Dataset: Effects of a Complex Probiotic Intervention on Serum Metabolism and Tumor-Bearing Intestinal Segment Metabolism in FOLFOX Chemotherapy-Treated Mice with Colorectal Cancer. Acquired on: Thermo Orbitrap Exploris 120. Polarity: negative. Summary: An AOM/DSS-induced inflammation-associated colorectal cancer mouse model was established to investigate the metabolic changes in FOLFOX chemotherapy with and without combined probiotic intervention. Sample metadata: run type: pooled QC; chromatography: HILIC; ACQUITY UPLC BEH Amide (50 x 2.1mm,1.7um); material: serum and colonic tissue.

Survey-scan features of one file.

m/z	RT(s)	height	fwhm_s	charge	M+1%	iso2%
192.022	57	2.2e5	11	-	-	-
618.953	57	1.9e5	7	-	-	-
254.989	57	1.6e5	9	-	-	-
192.050	57	1.6e5	3	-	-	-
162.982	57	1.5e5	27	-	-	-
683.098	57	1.4e5	25	-	-	-
383.014	57	1.4e5	6	-	-	-
335.151	57	1.3e5	11	-	-	-
233.154	57	1.3e5	25	-	-	-
389.289	57	1.3e5	23	-	-	-
392.005	57	1.3e5	7	-	-	-
375.078	57	1.3e5	5	-	-	-
95.025	57	1.2e5	17	-	-	-
179.996	57	1.2e5	17	-	-	-
1003.657	57	1.1e5	9	-	-	-
146.045	57	1.1e5	9	-	-	-
389.031	57	9.1e4	5	-	-	-
124.040	57	8.4e4	13	-	-	-
162.055	57	8.3e4	11	-	-	-
440.059	58	2.3e5	7	-	-	-
294.928	58	2.3e5	12	-	-	-
355.019	58	1.4e5	7	-	-	-
515.027	58	1.3e5	5	-	-	-
295.007	58	1.3e5	7	-	-	-
902.545	58	1.1e5	24	-	-	-
467.936	58	1.0e5	10	-	-	-
82.954	58	9.8e4	15	-	-	-
373.112	58	9.8e4	5	-	-	-
499.054	58	9.7e4	5	-	-	-
297.242	58	9.0e4	12	-	-	-
314.063	58	2.7e5	13	-	-	-
583.222	58	1.7e5	3	-	-	-
382.959	58	1.5e5	10	-	-	-
186.055	58	1.4e5	15	-	-	-
206.048	58	1.1e5	9	-	-	-
514.322	58	1.0e5	9	-	-	-
417.320	58	8.7e4	19	-	-	-
345.118	59	2.2e5	6	-	-	-
290.087	59	1.8e5	5	-	-	-
172.040	59	1.2e5	16	-	-	-
330.037	59	1.1e5	8	-	-	-
128.035	59	1.1e5	26	-	-	-
126.019	59	9.7e4	13	-	-	-
158.988	59	9.5e4	9	-	-	-
777.455	59	8.5e4	15	-	-	-
202.071	60	8.9e5	5	1	9	-
227.053	60	2.0e5	11	-	-	-
265.066	60	2.0e5	5	-	-	-
194.045	60	1.9e5	18	-	-	-
337.075	60	1.9e5	8	-	-	-
238.047	60	1.5e5	5	-	-	-
138.019	60	1.5e5	24	-	-	-
448.180	60	1.4e5	6	-	-	-
473.200	60	1.2e5	3	-	-	-
578.375	60	8.9e4	11	-	-	-
962.629	60	8.7e4	9	-	-	-
376.183	60	6.5e4	5	-	-	-
363.216	60	5.4e5	18	1	27	-
125.024	60	3.2e5	11	-	-	-
262.092	60	1.4e5	5	-	-	-
341.109	60	1.2e5	5	-	-	-
331.190	60	1.1e5	7	-	-	-
153.016	60	9.9e4	6	-	-	-
112.040	60	9.9e4	7	-	-	-
335.220	60	9.7e4	9	-	-	-
483.910	60	9.7e4	5	-	-	-
181.011	60	9.3e4	7	-	-	-
296.105	60	9.1e4	7	-	-	-
397.123	60	7.4e4	6	-	-	-
382.113	61	4.4e5	14	1	22	-
205.159	61	3.0e5	24	-	-	-
445.206	61	2.7e5	6	1	26	-
480.307	61	1.8e5	17	-	-	-
308.116	61	1.1e5	10	-	-	-
380.173	61	1.1e5	15	-	-	-
144.030	61	7.8e4	9	-	-	-
593.271	62	1.3e5	16	-	-	-
188.034	62	1.2e5	15	-	-	-
143.071	62	1.1e5	13	-	-	-
380.087	62	1.1e5	3	-	-	-
205.034	62	9.1e4	10	-	-	-
148.040	62	7.4e4	7	-	-	-
255.239	62	6.2e4	4	-	-	-
295.102	62	8.0e5	11	-	-	-
267.107	62	7.5e5	9	1	11	-
168.033	62	4.7e5	7	-	-	-
313.237	62	3.4e5	10	-	-	-
286.068	62	2.2e5	11	-	-	-
191.082	62	1.5e5	4	-	-	-
145.050	62	1.3e5	11	-	-	-
461.310	62	1.1e5	8	-	-	-
226.047	62	1.0e5	8	-	-	-
270.064	62	9.9e4	3	-	-	-
242.021	62	9.5e4	7	-	-	-
231.977	62	9.3e4	11	-	-	-
117.050	62	8.6e4	4	-	-	-
242.175	62	7.2e4	4	-	-	-
228.159	62	6.7e4	4	-	-	-
156.990	63	1.1e6	12	1	5	-
242.069	63	3.6e5	5	-	-	-
478.292	63	1.7e5	13	-	-	-
223.019	63	1.2e5	7	-	-	-
363.250	63	1.1e5	7	-	-	-
926.610	63	1.0e5	7	-	-	-
870.676	63	9.0e4	8	-	-	-
236.991	63	8.4e4	5	-	-	-
271.081	63	8.3e4	5	-	-	-
151.060	63	8.1e4	10	-	-	-
174.992	63	7.4e4	5	-	-	-
179.037	63	7.2e4	7	-	-	-
331.102	63	7.1e4	4	-	-	-
254.219	63	7.0e4	7	-	-	-
235.972	64	6.2e5	14	-	-	-
137.035	64	3.4e5	5	-	-	-
199.058	64	2.6e5	9	-	-	-
234.975	64	2.5e5	12	-	-	-
147.066	64	1.9e5	14	-	-	-
253.071	64	1.8e5	5	-	-	-
310.113	64	1.8e5	7	-	-	-
243.898	64	1.4e5	6	-	-	-
193.050	64	1.1e5	6	-	-	-
236.970	64	9.5e4	13	-	-	-
365.266	64	8.7e4	8	-	-	-
914.550	64	8.7e4	4	-	-	-
143.034	64	8.2e4	8	-	-	-
146.965	64	1.1e6	11	-	-	-
159.029	64	4.7e5	13	-	-	-
229.143	64	2.9e5	17	-	-	-
555.315	64	2.7e5	5	1	34	-
539.248	64	2.2e5	6	-	-	-
143.991	64	1.5e5	11	-	-	-
117.060	64	1.4e5	6	-	-	-
167.034	64	1.2e5	7	-	-	-
893.607	64	1.1e5	11	-	-	-
221.066	64	1.1e5	19	-	-	-
114.019	64	1.0e5	13	-	-	-
175.952	64	9.0e4	4	-	-	-
302.042	64	8.4e4	6	-	-	-
383.290	64	7.1e4	11	-	-	-
217.002	65	1.4e6	16	1	9	-
201.025	65	5.2e5	27	-	-	-
327.092	65	3.4e5	6	-	-	-
433.315	65	2.2e5	5	-	-	-
212.040	65	2.2e5	9	-	-	-
431.300	65	2.2e5	5	-	-	-
476.276	65	2.0e5	12	-	-	-
354.118	65	1.7e5	12	-	-	-
337.235	65	1.6e5	9	-	-	-
891.658	65	1.6e5	5	1	56	-
239.076	65	1.3e5	9	-	-	-
459.271	65	1.2e5	3	-	-	-
873.700	65	9.5e4	7	-	-	-
251.058	65	8.4e4	3	-	-	-
341.268	65	8.1e4	9	-	-	-
789.610	65	7.4e4	7	-	-	-
377.268	66	9.1e5	6	1	26	-
299.097	66	8.9e5	4	1	10	-
865.640	66	7.3e5	7	1	57	-
846.618	66	5.0e5	18	-	-	-
863.625	66	4.5e5	6	1	57	-
527.320	66	3.7e5	4	1	27	-
405.284	66	3.3e5	5	1	22	-
511.253	66	2.4e5	5	-	-	-
429.284	66	1.8e5	5	-	-	-
835.592	66	1.8e5	5	1	51	-
541.336	66	1.7e5	5	-	-	-
162.939	66	1.7e5	11	-	-	-
191.001	66	1.1e5	7	-	-	-
134.046	66	1.0e5	6	-	-	-
763.592	66	9.2e4	10	-	-	-
72.017	66	8.7e4	5	-	-	-
203.022	66	8.4e4	5	-	-	-
867.656	66	5.9e5	7	1	51	-
331.077	66	5.3e5	3	-	-	-
361.124	66	3.0e5	3	-	-	-
163.060	66	2.6e5	5	-	-	-
135.066	66	2.5e5	4	-	-	-
177.022	66	2.1e5	11	-	-	-
448.134	66	1.5e5	3	-	-	-
132.946	66	1.3e5	3	-	-	-
118.969	66	1.1e5	4	-	-	-
764.554	66	7.5e4	5	-	-	-
359.186	66	7.1e4	8	-	-	-
453.280	66	6.9e4	5	-	-	-
303.082	67	9.8e5	3	1	15	-
111.019	67	7.0e5	3	-	-	-
325.064	67	6.4e5	3	-	-	-
316.993	67	2.0e5	3	-	-	-
223.081	67	1.5e5	5	-	-	-
339.252	67	1.3e5	8	-	-	-
186.113	67	1.3e5	5	-	-	-
130.014	67	7.4e4	8	-	-	-
276.126	67	6.8e4	4	-	-	-
92.928	68	1.9e6	2	-	-	-
236.092	68	7.3e5	7	1	16	-
424.196	68	5.4e5	7	1	26	-
487.130	68	3.8e5	3	-	-	-
301.020	68	3.5e5	3	-	-	-
116.972	68	3.3e5	5	-	-	-
870.622	68	2.6e5	12	1	52	-
211.928	68	1.8e5	4	-	-	-
237.123	68	1.3e5	6	-	-	-
262.024	68	1.2e5	3	-	-	-
160.024	68	1.1e5	13	-	-	-
127.897	68	1.1e5	5	-	-	-
213.028	68	8.8e4	3	-	-	-
152.035	68	8.8e4	3	-	-	-
171.888	68	8.7e4	3	-	-	-
427.185	68	8.5e4	3	-	-	-
182.988	68	7.8e4	5	-	-	-
337.118	68	7.5e4	11	-	-	-
261.054	68	6.9e4	3	-	-	-
226.011	68	1.4e6	6	1	6	30
214.019	68	1.0e6	11	1	18	-
119.946	68	9.0e5	5	-	-	-
199.037	68	8.6e5	5	-	-	-
228.992	68	8.2e5	13	-	-	-
605.269	68	5.0e5	3	1	39	21
200.055	68	5.0e5	4	-	-	-
183.006	68	4.6e5	10	-	-	-
397.177	68	4.4e5	6	1	17	22
369.059	68	3.4e5	5	-	-	-
121.943	68	3.0e5	5	-	-	-
135.920	68	2.9e5	4	-	-	-
452.276	68	2.9e5	7	-	-	-
209.948	68	2.5e5	5	-	-	-
367.043	68	2.4e5	3	-	-	-
150.886	68	2.0e5	3	-	-	-
878.518	68	1.8e5	4	-	-	-
110.024	68	1.8e5	4	-	-	-
577.300	68	1.7e5	13	-	-	-
284.774	68	1.7e5	3	-	-	-
739.534	68	1.5e5	9	-	-	-
192.958	68	1.4e5	4	-	-	-
300.747	68	1.3e5	3	-	-	-
867.547	68	1.2e5	11	-	-	-
211.000	68	1.2e5	20	-	-	-
898.542	68	1.1e5	4	-	-	-
171.040	68	1.1e5	4	-	-	-
205.028	68	1.0e5	9	-	-	-
161.008	68	1.0e5	9	-	-	-
137.917	68	1.0e5	3	-	-	-
214.996	68	9.9e4	33	-	-	-
316.721	68	9.7e4	3	-	-	-
277.058	68	9.3e4	3	-	-	-
488.090	68	8.5e4	3	-	-	-
221.029	68	7.8e4	7	-	-	-
820.559	69	1.9e6	6	1	48	43
369.227	69	1.4e6	8	1	21	-
794.540	69	1.4e6	7	1	44	32
136.891	69	7.3e5	13	-	-	-
816.528	69	6.4e5	9	1	57	-
413.245	69	6.2e5	10	1	23	27
123.901	69	5.6e5	8	-	-	-
222.025	69	5.4e5	5	-	-	-
427.260	69	4.8e5	5	1	25	31
96.922	69	4.6e5	11	-	-	-
737.534	69	4.1e5	7	-	-	-
818.539	69	3.9e5	8	-	-	-
811.549	69	3.7e5	10	1	55	42
231.027	69	3.3e5	13	-	-	-
241.011	69	3.2e5	10	-	-	-
868.558	69	3.1e5	8	1	57	44
201.034	69	2.8e5	5	-	-	-
125.899	69	2.5e5	10	-	-	-
112.895	69	2.5e5	10	-	-	-
850.486	69	2.2e5	3	1	62	86
152.883	69	2.1e5	5	-	-	-
866.460	69	1.9e5	3	-	-	-
899.552	69	1.8e5	3	-	-	-
168.857	69	1.8e5	3	-	-	-
187.884	69	1.7e5	3	-	-	-
768.529	69	1.6e5	6	-	-	-
868.464	69	1.6e5	3	-	-	-
166.860	69	1.3e5	4	-	-	-
880.521	69	1.3e5	4	-	-	-
765.564	69	1.3e5	7	-	-	-
915.524	69	1.2e5	4	-	-	-
894.492	69	1.1e5	4	-	-	-
552.308	69	1.0e5	8	-	-	-
182.949	69	9.8e4	3	-	-	-
898.489	69	9.0e4	3	-	-	-
508.339	69	8.9e4	9	-	-	-
815.578	69	8.1e4	3	-	-	-
377.207	69	6.9e4	7	-	-	-
806.543	69	6.8e4	3	-	-	-
110.898	70	1.5e6	9	-	-	-
840.528	70	7.2e5	5	1	41	45
844.558	70	5.7e5	8	-	-	-
405.203	70	5.6e5	11	1	18	28
162.842	70	4.6e5	12	-	-	-
307.082	70	3.8e5	3	-	-	-
867.610	70	3.6e5	5	-	-	-
212.032	70	1.9e5	14	-	-	-
146.866	70	1.9e5	11	-	-	-
917.536	70	1.7e5	3	-	-	-
347.083	70	1.6e5	4	-	-	-
850.648	70	1.6e5	7	-	-	-
182.929	70	1.5e5	6	-	-	-
403.188	70	1.4e5	5	-	-	-
132.900	70	1.2e5	9	-	-	-
168.831	70	1.0e5	5	-	-	-
244.094	70	9.2e4	3	-	-	-
532.285	70	8.1e4	4	-	-	-
253.018	70	2.7e5	5	-	-	-
144.869	70	1.7e5	13	-	-	-
345.154	70	9.2e4	5	-	-	-
97.965	71	1.4e5	7	-	-	-
155.910	72	8.3e4	4	-	-	-
308.072	73	7.1e5	5	-	-	-
835.007	73	1.8e5	31	-	-	-
836.338	73	1.4e5	12	-	-	-
839.659	73	1.1e5	11	-	-	-
170.022	73	1.0e5	30	-	-	-
208.985	74	7.9e5	13	-	-	-
245.077	74	6.6e5	5	-	-	-
259.021	74	2.8e5	13	-	-	-
210.982	74	2.6e5	13	-	-	-
692.667	74	2.3e5	17	-	-	-
355.983	74	1.7e5	26	-	-	-
841.332	74	1.6e5	19	-	-	-
198.953	74	1.4e5	7	-	-	-
799.339	74	1.2e5	15	-	-	-
1018.338	74	1.2e5	29	-	-	-
427.652	74	1.2e5	5	-	-	-
976.681	74	1.1e5	12	-	-	-
327.484	74	1.0e5	6	-	-	-
160.841	74	9.5e4	12	-	-	-
142.972	74	1.0e6	31	-	-	-
195.975	74	7.9e5	31	-	-	-
836.672	74	6.3e5	22	3	79	-
193.978	74	6.1e5	31	-	-	-
148.028	74	5.2e5	5	-	-	-
197.972	74	4.2e5	21	-	-	-
132.867	74	4.0e5	48	-	-	-
696.661	74	3.8e5	30	-	-	-
874.004	74	3.0e5	31	-	-	-
872.675	74	2.9e5	30	-	-	-
801.336	74	2.7e5	25	-	-	-
329.481	74	2.6e5	11	-	-	-
497.657	74	2.3e5	30	-	-	-
462.988	74	2.3e5	18	-	-	-
301.981	74	2.2e5	11	-	-	-
1051.679	74	2.1e5	31	-	-	-
150.025	74	2.0e5	5	-	-	-
356.981	74	2.0e5	9	-	-	-
925.675	74	1.9e5	16	-	-	-
517.988	74	1.9e5	13	-	-	-
659.995	74	1.8e5	29	-	-	-
328.483	74	1.8e5	14	-	-	-
551.326	74	1.8e5	13	-	-	-
303.978	74	1.7e5	9	-	-	-
330.480	74	1.7e5	18	-	-	-
553.989	74	1.7e5	6	-	-	-
838.333	74	1.7e5	31	-	-	-
1049.017	74	1.6e5	31	-	-	-
246.980	74	1.6e5	47	-	-	-
409.984	74	1.6e5	21	-	-	-
227.999	74	1.5e5	14	-	-	-
821.000	74	1.5e5	5	-	-	-
1052.343	74	1.5e5	31	-	-	-
1054.337	74	1.4e5	18	-	-	-
112.051	74	1.4e5	5	-	-	-
552.657	74	1.4e5	21	-	-	-
820.336	74	1.4e5	12	-	-	-
464.985	74	1.4e5	9	-	-	-
500.986	74	1.4e5	17	-	-	-
838.745	74	1.3e5	5	-	-	-
846.015	74	1.3e5	7	-	-	-
461.988	74	1.2e5	7	-	-	-
1024.017	74	1.1e5	3	-	-	-
589.323	74	1.1e5	5	-	-	-
661.326	74	1.1e5	5	-	-	-
518.653	74	1.1e5	10	-	-	-
840.327	74	1.1e5	5	-	-	-
639.664	74	1.1e5	9	-	-	-
382.484	74	1.0e5	9	-	-	-
821.665	74	9.9e4	7	-	-	-
106.922	74	9.8e4	19	-	-	-
908.006	74	8.4e4	11	-	-	-
199.000	74	8.1e4	8	-	-	-
838.003	75	9.6e5	30	-	-	-
836.006	75	7.3e5	30	1	68	-
840.000	75	5.0e5	30	-	-	-
835.340	75	3.4e5	27	-	-	-
800.670	75	1.9e5	30	-	-	-
782.338	75	1.8e5	14	-	-	-
516.656	75	1.8e5	24	-	-	-
515.991	75	1.8e5	17	-	-	-
136.028	75	1.7e5	5	-	-	-
834.009	75	1.7e5	31	-	-	-
496.992	75	1.6e5	16	-	-	-
605.660	75	1.5e5	11	-	-	-
354.984	75	1.5e5	23	-	-	-
208.934	75	1.5e5	9	-	-	-
460.990	75	1.3e5	10	-	-	-
642.993	75	1.3e5	15	-	-	-
622.663	75	1.2e5	5	-	-	-
501.651	75	1.2e5	5	-	-	-
302.065	75	1.2e5	4	-	-	-
